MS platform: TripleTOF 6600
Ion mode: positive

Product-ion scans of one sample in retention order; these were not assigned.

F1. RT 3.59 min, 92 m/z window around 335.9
# mz	Int.
187.1404	21
281.0483	100
282.0469	27
283.0476	15
297.0773	54
298.0803	16
299.0663	21
301.1374	14
308.0865	14
335.6952	22
336.9266	25
337.1780	14
338.6169	10
350.2032	30
352.1848	73
352.5195	41
352.8498	11
362.1855	83
362.6853	28
420.7125	16
456.2514	18
610.2748	10

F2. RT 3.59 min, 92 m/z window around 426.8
# mz	Int.
129.1012	8
244.1639	6
378.7393	12
385.2133	12
388.2118	17
389.2359	43
390.2315	8
394.7139	29
394.8836	32
395.0484	23
395.2220	8
402.2422	100
403.2440	21
404.2076	20
408.2353	13
429.2023	11
448.9018	7
473.4492	29
473.4733	10
473.6602	47
473.8604	27
474.0611	9

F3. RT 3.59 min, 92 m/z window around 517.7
# mz	Int.
439.8024	4
441.7988	19
442.7969	8
443.7996	4
445.7916	9
459.8077	5
486.2492	3
488.3021	35
489.3051	9
490.3116	3
505.2336	20
506.2365	7
515.3279	100
516.3290	23
523.2450	8
527.7704	29
528.2800	16
528.7775	4
537.3110	4
562.2864	14
563.2830	4
840.4078	6

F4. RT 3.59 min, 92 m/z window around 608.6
# mz	Int.
244.1615	52
378.7326	59
515.6963	46
526.2719	45
537.7061	54
540.6152	49
547.7206	46
554.5899	55
559.3066	57
569.2525	85
584.2586	66
591.5673	57
592.0662	59
610.2793	100
617.2422	52
625.2736	47
629.3790	49
749.4230	55
750.7406	62
765.3522	62
804.3960	57
804.8906	60

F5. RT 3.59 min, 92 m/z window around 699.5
# mz	Int.
138.0539	16
535.7051	14
540.7846	17
542.2885	24
553.6014	19
568.2712	13
577.6230	13
583.6212	16
620.5493	14
670.3737	24
670.4064	29
671.3727	17
673.3612	16
699.3931	14
699.4358	29
721.3851	13
723.3563	100
723.3826	64
724.3679	49
725.3670	18
745.3401	30
746.3428	14

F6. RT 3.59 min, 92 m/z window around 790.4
# mz	Int.
126.0516	34
138.0538	90
168.0614	44
204.0819	100
628.3501	19
629.8124	21
631.1827	29
640.5173	24
668.4952	20
671.4775	24
755.3553	21
761.3288	22
777.2957	19
788.4230	22
802.0903	27
814.9065	22
938.4654	31
1011.4906	22
1087.4579	21
1193.5978	22
1194.5314	30
1194.6117	27

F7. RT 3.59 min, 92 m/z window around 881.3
# mz	Int.
126.0531	56
138.0538	100
168.0637	45
204.0885	75
366.1401	51
606.5013	44
638.5728	51
659.5331	63
682.7278	41
692.5679	53
700.6608	71
702.0803	41
714.8193	42
715.5723	48
720.5935	48
733.8801	42
739.5819	63
743.5791	42
767.6326	46
847.5145	71
938.4269	48
1010.9841	49

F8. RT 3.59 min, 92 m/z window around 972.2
# mz	Int.
204.0845	100
720.5974	54
721.6599	44
735.5093	51
737.5903	51
761.5165	48
762.5652	55
764.5812	52
775.5927	42
778.4270	56
781.5628	52
784.8229	42
788.5788	63
799.6342	42
800.7445	99
802.5939	50
803.5367	50
811.5081	43
818.4824	72
842.4550	58
854.7692	58
1194.0442	86

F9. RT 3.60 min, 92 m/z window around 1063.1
# mz	Int.
138.0515	19
168.0646	16
204.0839	32
688.5809	23
745.5420	20
794.5587	15
799.4574	18
817.3980	26
840.3835	46
875.5309	24
907.6377	16
921.5130	17
1022.4625	15
1054.5427	100
1055.5503	89
1055.5941	18
1056.5684	27
1076.5179	33
1077.5048	19
1078.5266	24
1098.5175	51
1128.8513	15

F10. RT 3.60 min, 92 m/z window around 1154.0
# mz	Int.
761.6599	35
802.4960	42
809.5016	31
827.4708	47
847.5621	32
851.4376	35
863.4703	35
866.6723	43
876.4300	41
920.3878	100
935.4592	45
942.1288	28
950.3598	34
951.0123	28
953.8989	28
958.4369	28
972.2711	29
975.4178	51
993.3001	29
1062.3776	36
1078.4366	30
1118.3630	31

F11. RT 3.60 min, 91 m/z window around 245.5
# mz	Int.
149.0213	4
205.0882	5
207.0316	5
217.1041	3
223.0597	12
223.9873	3
244.6573	28
245.1565	6
249.0506	3
258.1680	100
258.6696	23
259.1691	3
267.0598	8
274.1845	11
279.1573	4
281.0495	5
290.1781	18
371.2228	3
385.2163	5
389.2354	3
402.2437	24
403.2476	4

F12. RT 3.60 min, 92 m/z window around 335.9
# mz	Int.
129.0990	6
187.1415	15
215.1345	5
281.0468	29
282.0479	7
283.0460	5
297.0798	17
299.0660	7
335.6956	6
352.1843	100
352.5199	47
352.8520	13
362.1858	79
362.6871	24
363.1906	6
420.7045	23
421.2091	9
456.2502	5
477.2441	6
496.2352	6
610.2772	9
625.2757	7

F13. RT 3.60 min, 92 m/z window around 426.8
# mz	Int.
378.7328	10
385.2160	11
388.2109	36
389.2346	36
390.2289	9
394.7157	20
394.8891	30
395.0446	18
402.1948	19
402.2405	100
403.2435	20
404.2050	34
405.2083	10
406.2083	11
408.2351	16
420.7048	12
429.1999	20
447.2100	12
473.4558	38
473.6616	36
473.8500	13
473.8706	17

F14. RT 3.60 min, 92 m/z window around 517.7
# mz	Int.
187.1430	9
330.1366	6
441.8017	16
442.7969	7
443.2234	5
445.7937	7
477.2497	4
486.2484	4
488.3028	10
505.2332	17
506.2465	5
515.3256	33
516.3223	5
523.2427	5
527.7717	100
528.2753	53
528.7766	14
538.7660	6
562.2769	25
563.2852	8
840.4031	13
841.4100	6

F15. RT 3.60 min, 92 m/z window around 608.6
# mz	Int.
355.0643	37
356.0788	24
481.7503	31
499.7390	24
507.8098	23
555.6645	27
565.3061	23
565.7907	23
569.7213	23
571.2809	26
571.7799	23
583.2343	28
584.2557	67
585.2587	35
587.2741	25
589.3072	34
610.2797	100
611.2831	23
626.2900	24
629.3690	24
748.3313	45
804.8889	24

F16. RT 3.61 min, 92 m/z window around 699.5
# mz	Int.
524.2797	6
542.2896	12
592.2001	5
652.7501	5
655.6339	7
665.3431	5
670.3795	8
671.3851	6
673.3586	6
688.3531	6
699.3859	5
705.3384	8
706.3513	6
723.3592	100
724.3659	33
724.3958	13
725.3630	10
725.3882	9
745.3480	21
746.3356	5
746.3692	5
747.3470	7

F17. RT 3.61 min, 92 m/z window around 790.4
# mz	Int.
126.0514	55
138.0518	80
204.0841	100
608.8257	28
616.6859	28
655.6813	29
679.4949	40
679.5718	40
697.7188	64
698.5031	27
702.6421	41
703.6662	34
753.3529	31
754.3568	28
761.3400	67
767.3220	42
767.3491	28
777.2804	50
799.2671	36
806.3575	27
937.9528	41
972.5730	40

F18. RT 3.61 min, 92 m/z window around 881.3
# mz	Int.
138.0538	69
204.0805	70
569.7886	45
602.6009	46
619.5892	42
674.1679	54
676.5908	43
693.6194	58
697.0674	44
700.4697	77
714.6313	42
744.1554	46
773.5542	44
812.2825	45
816.2217	42
837.2230	45
840.4024	67
840.4287	42
841.4129	100
842.4038	42
938.4841	51
1016.4982	53

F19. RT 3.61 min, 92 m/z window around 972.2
# mz	Int.
122.0791	43
204.0810	79
664.1485	41
707.5148	58
744.5385	41
750.3804	57
766.5930	51
773.5494	51
777.6296	58
778.5554	77
784.4726	64
799.2785	49
806.0464	65
807.4665	49
827.2928	60
840.5013	100
848.4504	80
852.5060	47
854.3276	60
856.5477	54
894.1719	48
1079.1217	45

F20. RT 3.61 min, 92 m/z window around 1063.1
# mz	Int.
138.0521	12
168.0620	14
204.0821	7
204.0970	7
750.6305	9
759.3050	9
798.6513	11
853.4166	7
943.8126	7
1048.4852	8
1054.5361	100
1055.5405	60
1056.4545	12
1056.5491	8
1057.5370	14
1076.5104	20
1076.5353	19
1077.5234	33
1078.5389	8
1092.4778	14
1093.4731	11
1099.5111	9

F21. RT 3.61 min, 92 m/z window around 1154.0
# mz	Int.
742.5300	59
824.7318	55
848.4554	49
857.1952	52
871.3555	49
894.2936	100
899.3615	50
900.3750	79
948.4910	66
955.3178	44
957.2547	44
1021.9459	38
1045.9424	39
1049.4563	39
1078.3730	71
1102.3745	56
1110.7672	40
1111.4390	56
1114.4485	44
1129.5448	48
1130.5708	64
1130.6141	40

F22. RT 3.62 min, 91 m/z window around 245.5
# mz	Int.
141.9553	9
149.0206	12
182.9597	9
205.0855	10
207.0288	12
223.0625	31
239.1386	14
244.6564	27
249.0501	8
254.4428	8
258.1664	100
258.6667	24
267.0594	22
270.1667	9
278.8941	41
279.1521	26
281.0474	16
283.1473	54
283.4012	33
290.1799	38
358.2065	9
402.2433	23

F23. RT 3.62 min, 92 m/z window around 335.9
# mz	Int.
129.0997	4
187.1413	12
281.0490	16
282.0489	5
297.0779	10
299.0655	5
335.6980	5
352.1852	100
352.5191	46
352.8540	15
362.1860	63
362.6871	21
363.1874	4
377.1953	52
377.5299	28
377.8653	10
420.7057	19
421.2075	7
477.2476	5
496.2356	5
610.2778	6
625.2772	6

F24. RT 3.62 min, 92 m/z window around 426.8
# mz	Int.
386.1920	48
388.2085	100
389.2218	61
394.7192	33
394.8793	25
397.1605	43
402.1949	76
402.2420	92
403.2455	24
404.2074	77
406.2146	40
415.1720	49
416.1720	23
420.7015	49
429.2000	90
430.2075	31
439.2145	24
447.2128	50
456.2562	26
473.4564	36
473.6537	52
473.8599	31

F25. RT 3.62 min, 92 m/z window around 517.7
# mz	Int.
187.1401	10
330.1389	5
441.7992	11
443.2189	5
445.7911	6
488.2648	4
505.2342	10
515.3259	9
523.2487	7
527.7715	100
528.2717	61
528.7716	17
529.2765	4
538.7578	6
546.7407	5
562.2779	23
563.2805	6
565.2852	26
565.7867	15
625.2797	4
840.3987	12
841.4125	5

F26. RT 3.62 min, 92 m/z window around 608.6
# mz	Int.
110.0682	27
273.1332	13
301.1298	23
565.2877	100
565.7897	96
566.2856	16
571.2095	13
576.7798	13
577.2623	17
584.2639	44
585.2639	14
593.2567	19
610.2774	38
611.2906	13
618.3446	31
629.3526	14
649.3045	16
715.4079	25
829.4432	13
830.4646	24
992.5150	23
993.5082	17

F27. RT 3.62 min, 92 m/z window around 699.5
# mz	Int.
204.0815	5
542.2826	11
582.1368	7
607.1047	5
616.6485	5
636.6392	5
644.6603	5
645.1304	6
665.3522	6
670.3862	18
671.3823	8
687.3292	13
688.3121	6
694.2994	5
697.3408	6
698.3764	5
712.3049	5
723.3610	100
724.3633	39
725.3575	7
745.3482	13
746.3458	15

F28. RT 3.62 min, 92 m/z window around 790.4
# mz	Int.
138.0523	73
168.0688	52
186.0727	41
204.0811	81
596.2289	40
630.7391	41
655.5648	58
657.6417	40
671.5583	50
684.5874	44
685.5773	39
719.1481	47
740.6266	40
753.3951	42
754.3691	57
760.6380	37
761.3000	75
762.3188	39
767.3293	100
768.3180	39
774.3511	49
783.2816	37

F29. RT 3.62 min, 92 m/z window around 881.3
# mz	Int.
138.0512	82
168.0596	58
204.0831	55
340.1304	38
545.6657	35
651.5748	39
657.5680	46
672.7130	43
677.1769	35
684.1678	35
686.6533	40
730.4572	37
741.5441	47
748.6553	41
757.0092	41
762.5759	52
786.5599	68
801.2404	34
814.2161	43
827.0114	43
840.4051	100
1121.0078	35

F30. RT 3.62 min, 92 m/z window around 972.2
# mz	Int.
168.0602	82
186.0702	51
204.0810	72
340.1267	43
667.4751	60
687.5773	61
707.6012	55
745.3297	43
749.5239	71
756.4761	64
756.5147	64
796.4216	44
804.4716	44
806.5011	48
813.5010	59
815.0759	100
829.4890	67
838.1551	75
843.5206	45
876.6078	46
886.5925	54
1180.6628	45

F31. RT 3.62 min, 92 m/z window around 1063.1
# mz	Int.
138.0522	13
186.0727	8
204.0835	24
782.5005	11
815.5451	12
820.0986	8
849.4962	9
858.4758	8
859.0231	9
864.4650	9
878.4341	8
909.2728	7
917.5792	7
1054.4464	9
1054.5375	100
1054.5944	11
1055.5413	75
1056.5432	14
1056.6083	13
1076.5383	20
1077.5084	19
1092.5126	14

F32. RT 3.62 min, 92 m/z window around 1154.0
# mz	Int.
755.4915	21
848.5509	24
848.6021	15
849.4307	18
856.4936	25
905.4220	18
939.9646	21
944.9318	18
967.3634	16
968.3746	18
999.2924	24
1056.4508	19
1070.4236	28
1071.4181	17
1080.4452	19
1129.5679	100
1130.5616	48
1130.5897	24
1131.6550	20
1132.5906	20
1151.5461	17
1152.4065	23

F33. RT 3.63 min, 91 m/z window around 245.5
# mz	Int.
207.0288	8
223.0607	19
239.1397	31
239.4760	9
258.1672	17
267.0602	12
273.1328	7
278.6444	9
278.8915	85
279.1458	47
279.3935	11
281.0470	8
283.1495	100
283.3985	56
283.6502	17
290.1757	18
301.1262	13
309.6812	7
358.2082	21
397.1587	10
415.1696	9
418.2372	9

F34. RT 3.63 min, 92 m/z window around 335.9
# mz	Int.
187.1410	5
281.0479	10
297.0797	6
301.1312	3
327.1991	5
335.6980	3
352.1855	41
352.5189	20
352.8530	6
358.2050	6
362.1849	22
362.6860	8
377.1950	100
377.5305	49
377.8639	16
378.1979	4
415.1678	4
418.2363	4
420.7062	9
421.2073	4
531.3191	4
625.2798	3

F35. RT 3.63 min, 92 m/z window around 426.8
# mz	Int.
385.1812	31
386.1934	42
387.1952	18
388.2115	40
389.2152	18
389.8433	53
390.1799	38
395.1657	20
397.1583	56
402.1913	35
402.2393	20
404.2073	30
406.2168	23
407.2167	19
415.1697	100
416.1700	26
420.7085	20
429.2004	49
431.2118	20
447.2089	27
456.2515	18
473.8605	22

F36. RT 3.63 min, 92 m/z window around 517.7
# mz	Int.
187.1423	7
204.1019	5
441.7980	16
442.7971	6
443.2166	4
445.7926	6
488.2602	8
505.2382	5
523.2467	14
527.7690	81
528.2716	38
528.7761	11
546.7483	4
562.2802	15
563.2844	4
565.2883	100
565.7855	51
566.2913	10
829.4446	7
840.4024	13
841.4084	6
992.5114	6

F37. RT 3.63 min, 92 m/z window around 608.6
# mz	Int.
110.0668	18
175.1165	7
273.1314	12
301.1248	13
565.2862	100
565.7893	75
566.2902	26
576.2742	27
576.7736	9
584.2583	17
584.7646	6
588.2512	6
592.2388	12
592.7570	6
618.3569	21
619.3536	6
715.4052	17
716.4099	10
829.4515	26
830.4550	8
992.5076	19
993.5256	11

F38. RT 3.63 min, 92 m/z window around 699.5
# mz	Int.
340.1390	8
537.6904	8
542.2905	15
597.6611	13
607.2184	9
607.7140	9
620.7029	8
623.6494	9
626.1683	7
639.1793	6
659.6698	7
665.1779	8
670.3792	32
671.3755	8
697.3706	8
698.3531	12
712.3445	9
723.3618	100
724.3682	30
724.3993	13
745.3444	17
746.3742	7

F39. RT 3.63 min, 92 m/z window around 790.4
# mz	Int.
126.0560	46
138.0521	74
204.0834	100
340.1291	47
366.1291	40
634.1870	38
642.6239	44
649.6366	46
652.5726	42
658.6121	39
667.6716	39
678.6376	47
683.6493	43
685.5994	35
690.0110	46
695.6234	44
699.5988	64
708.1142	36
761.3190	42
767.3466	98
776.2593	46
1015.3172	38

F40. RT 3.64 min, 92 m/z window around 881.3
# mz	Int.
138.0510	67
168.0611	59
204.0834	100
340.1290	47
629.6611	40
645.1263	49
693.6010	38
702.0593	38
703.5623	38
713.6409	39
749.5539	53
761.3102	40
774.6448	54
778.5809	58
780.6171	85
781.5276	40
805.5952	41
811.5065	41
840.4219	72
841.4182	58
869.3569	90
1194.5181	75

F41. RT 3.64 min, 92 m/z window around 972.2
# mz	Int.
186.0729	50
366.1489	80
647.5546	64
688.5399	59
689.1039	59
695.6909	55
707.5762	52
729.5590	60
736.4924	68
745.3532	99
761.0575	85
763.5557	54
779.6227	63
781.0566	70
789.0898	55
810.6027	72
816.5953	100
818.4872	64
824.1334	56
830.4955	56
878.4582	91
1011.0325	62

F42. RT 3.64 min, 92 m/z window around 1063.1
# mz	Int.
168.0609	17
204.0839	18
366.1380	19
634.7282	14
715.0204	15
800.6215	20
809.9910	18
816.6194	20
877.5210	19
878.5331	23
886.5163	15
894.1471	15
908.4282	22
908.5287	30
1054.5200	100
1054.5555	40
1054.5939	28
1055.5150	54
1055.5551	28
1055.6145	16
1056.5297	16
1093.4685	19

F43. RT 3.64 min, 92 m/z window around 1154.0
# mz	Int.
340.1346	10
640.5690	9
784.5143	7
799.4496	7
866.5308	9
897.5014	8
937.9824	9
944.4539	9
956.4121	7
956.5815	7
962.3912	11
984.1197	9
1068.3627	16
1078.4738	9
1129.5682	100
1129.6409	10
1130.5338	9
1130.5809	56
1131.5854	31
1152.5560	20
1153.5394	10
1173.5378	9

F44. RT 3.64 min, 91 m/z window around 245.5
# mz	Int.
223.0614	11
239.1411	29
239.4733	9
258.1682	6
265.8033	8
267.0613	9
273.1311	8
278.6481	10
278.8923	71
279.1454	40
279.3918	12
283.1491	100
283.3994	52
283.6520	14
290.1442	6
290.1736	11
301.1257	11
309.6807	8
358.2058	20
397.1587	9
415.1667	9
418.2359	9

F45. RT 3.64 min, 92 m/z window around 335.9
# mz	Int.
110.0693	3
187.1414	3
281.0490	8
282.0473	2
297.0797	6
301.1308	3
327.1999	6
335.6943	3
341.1544	3
352.1838	13
352.5185	7
358.2049	6
362.1871	7
377.1958	100
377.5312	46
377.8656	15
378.1974	4
415.1710	4
418.2370	4
420.7042	3
456.2540	3
531.3221	3

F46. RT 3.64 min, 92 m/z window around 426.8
# mz	Int.
110.0681	21
384.5221	17
384.8493	17
385.1773	30
386.1976	58
388.2088	31
389.8452	67
390.1761	27
395.0441	18
395.1700	31
395.2113	19
397.1555	61
398.1594	20
402.1892	32
404.2061	32
407.2116	21
415.1713	100
416.1724	23
429.2024	42
447.2097	28
473.6642	21
473.8521	24

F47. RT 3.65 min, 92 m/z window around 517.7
# mz	Int.
110.0686	3
204.1029	9
301.1291	4
441.7994	14
442.7942	6
445.7932	9
488.2547	15
506.2583	5
523.2462	36
524.2480	9
525.2481	4
527.7711	34
528.2737	16
528.7713	4
555.2228	10
562.2790	6
565.2911	100
565.7926	54
566.2892	12
829.4467	8
840.4033	5
992.5103	5

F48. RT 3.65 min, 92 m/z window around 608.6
# mz	Int.
110.0684	11
175.1174	8
273.1314	11
301.1255	11
397.1523	6
565.2876	100
565.7913	63
566.2910	14
576.2761	27
576.7794	10
584.2706	17
584.7658	8
592.2502	10
618.3539	19
619.3571	7
715.4067	20
716.4054	7
812.4180	6
829.4474	18
830.4557	10
992.5173	16
993.5201	9

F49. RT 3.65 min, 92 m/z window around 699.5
# mz	Int.
340.1301	30
543.6694	23
594.6163	24
597.6226	20
604.7501	22
606.7186	19
613.6631	24
614.2025	19
616.6337	24
627.6306	19
629.7033	19
638.1529	21
640.6538	26
646.6674	27
670.3892	100
672.3930	20
716.4323	22
723.3635	84
723.3926	31
724.3638	49
725.3741	19
745.3386	46

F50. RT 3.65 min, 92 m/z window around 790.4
# mz	Int.
186.0757	45
204.0865	100
372.0823	35
580.6043	38
591.6423	38
596.6532	34
599.7780	34
620.6758	35
651.6271	38
656.8101	42
659.1533	40
660.7263	36
662.1999	36
681.5803	77
685.6340	41
690.6068	45
694.6108	41
703.6348	39
709.6336	54
814.4102	40
816.3912	45
1017.9710	35

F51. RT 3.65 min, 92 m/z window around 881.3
# mz	Int.
138.0515	90
204.0845	93
587.6320	62
658.6234	80
658.6612	58
664.5568	81
679.6144	100
692.7663	60
694.6908	60
703.6021	83
704.5241	68
705.5664	83
710.8548	61
717.0714	68
737.5757	77
748.4570	62
752.4728	70
786.0733	72
795.4630	68
821.5355	61
840.4209	58
1194.1011	79

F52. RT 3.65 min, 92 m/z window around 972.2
# mz	Int.
168.0661	53
204.0844	51
341.1507	50
665.6231	60
667.5557	60
707.5094	51
709.6633	62
727.6110	83
738.5262	56
740.4429	63
742.0526	63
771.5253	53
774.4225	100
781.1160	97
789.4000	65
807.3378	58
807.4754	51
826.5365	59
827.5786	48
856.4501	60
856.6207	68
867.4836	83

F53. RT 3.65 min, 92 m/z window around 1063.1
# mz	Int.
138.0502	21
168.0585	21
186.0709	39
204.0860	44
694.6250	22
724.5892	23
736.5463	33
776.5521	35
779.4213	34
796.4055	20
811.3862	24
814.4903	34
825.4972	26
840.5769	23
843.0490	32
851.6072	28
871.4800	37
1054.5190	100
1055.5144	41
1055.5748	24
1056.5349	27
1076.5176	28

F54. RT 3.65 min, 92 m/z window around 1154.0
# mz	Int.
340.1372	13
766.4645	14
815.5668	15
832.7032	13
834.5279	17
836.4317	17
873.9608	15
875.5089	15
886.4918	13
915.4849	15
932.3867	12
940.3906	16
943.5419	18
957.2816	16
969.4758	18
974.6140	12
986.4280	18
1114.5537	13
1129.5616	100
1129.6355	18
1130.5817	84
1131.5579	16

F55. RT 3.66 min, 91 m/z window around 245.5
# mz	Int.
223.0628	25
239.1377	34
239.4756	13
260.1491	100
260.6506	27
267.0613	15
278.6441	11
278.8912	83
279.1441	56
279.3942	11
281.0461	10
283.1496	86
283.3990	43
283.6496	12
290.1447	10
290.1777	15
301.1266	15
309.6808	10
358.2078	29
397.1593	16
415.1700	11
418.2365	10

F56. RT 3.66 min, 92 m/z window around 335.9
# mz	Int.
110.0685	3
187.1404	2
281.0490	12
282.0499	3
297.0811	8
299.0721	3
301.1326	4
327.2004	8
335.6965	5
341.1522	5
352.1840	9
352.5173	4
358.2082	6
362.1820	4
377.1965	100
377.5313	49
377.8642	17
378.2003	4
415.1676	4
418.2366	3
456.2516	4
531.3174	3

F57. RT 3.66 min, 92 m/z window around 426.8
# mz	Int.
110.0685	28
378.7346	27
386.1938	100
387.1949	38
388.2108	40
389.8441	68
392.6859	28
394.8826	60
395.0457	57
395.1807	29
397.1569	61
402.1870	60
404.2055	46
406.2185	46
407.2130	27
415.1689	100
416.1697	28
429.2034	62
431.2138	33
473.6526	47
473.8570	77
474.0513	40

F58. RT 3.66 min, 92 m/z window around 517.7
# mz	Int.
204.1033	20
260.1030	8
441.7995	23
442.7979	7
445.7867	8
459.8082	6
488.2502	36
489.2571	12
505.2390	7
519.2917	66
520.2943	16
523.2465	78
524.2471	24
525.2542	10
527.7724	17
541.2719	7
555.2208	49
556.2241	13
565.2875	100
565.7936	56
566.2818	9
829.4507	8

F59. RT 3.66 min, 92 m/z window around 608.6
# mz	Int.
110.0683	24
273.1350	17
301.1264	12
565.2883	100
565.7919	82
566.2982	26
576.2775	23
576.7801	13
577.2745	16
584.2631	20
584.7608	12
592.2430	15
592.7495	13
618.3525	26
636.3165	10
715.4044	23
829.4503	43
830.4434	12
992.5047	19
992.5444	13
993.5041	13
993.5482	11

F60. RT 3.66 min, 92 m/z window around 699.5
# mz	Int.
340.1328	19
435.7077	21
452.7475	22
552.5843	19
576.6819	17
593.6644	17
608.1163	19
612.6187	17
612.8074	19
614.2405	18
615.6821	19
617.6647	18
624.7021	27
625.7048	21
634.7148	18
638.7161	18
651.8503	18
658.2988	18
670.3811	100
671.3829	31
709.2958	19
723.3553	40

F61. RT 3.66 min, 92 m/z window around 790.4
# mz	Int.
204.0818	80
204.0952	64
616.6429	62
642.8851	54
644.6823	73
646.0903	54
646.6009	54
664.6739	86
675.5937	59
697.1365	57
701.5839	69
703.5773	57
714.7258	57
720.5299	70
732.6786	77
733.5228	58
736.0506	65
761.3192	79
784.3530	100
786.3571	93
816.3909	68
1167.5081	73

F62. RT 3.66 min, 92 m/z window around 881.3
# mz	Int.
138.0540	94
204.0888	49
587.5901	57
595.6918	77
642.6003	60
686.6970	52
690.6404	52
700.3699	52
714.5381	49
740.6254	100
742.5554	57
744.6828	50
751.5125	50
759.5862	58
773.5735	51
775.4660	51
780.5074	66
781.4415	55
784.1133	55
792.5259	44
810.1768	45
836.4009	46

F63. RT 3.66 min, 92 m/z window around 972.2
# mz	Int.
625.6995	100
641.5630	43
660.6429	66
672.6175	44
680.6600	52
716.5216	54
723.5837	58
756.4929	71
771.1194	71
777.5049	72
781.5533	48
783.7575	64
785.3942	48
789.5891	56
817.7156	61
832.4557	41
864.5676	59
868.4991	42
868.9399	93
888.5980	43
1020.6810	46
1072.5029	47
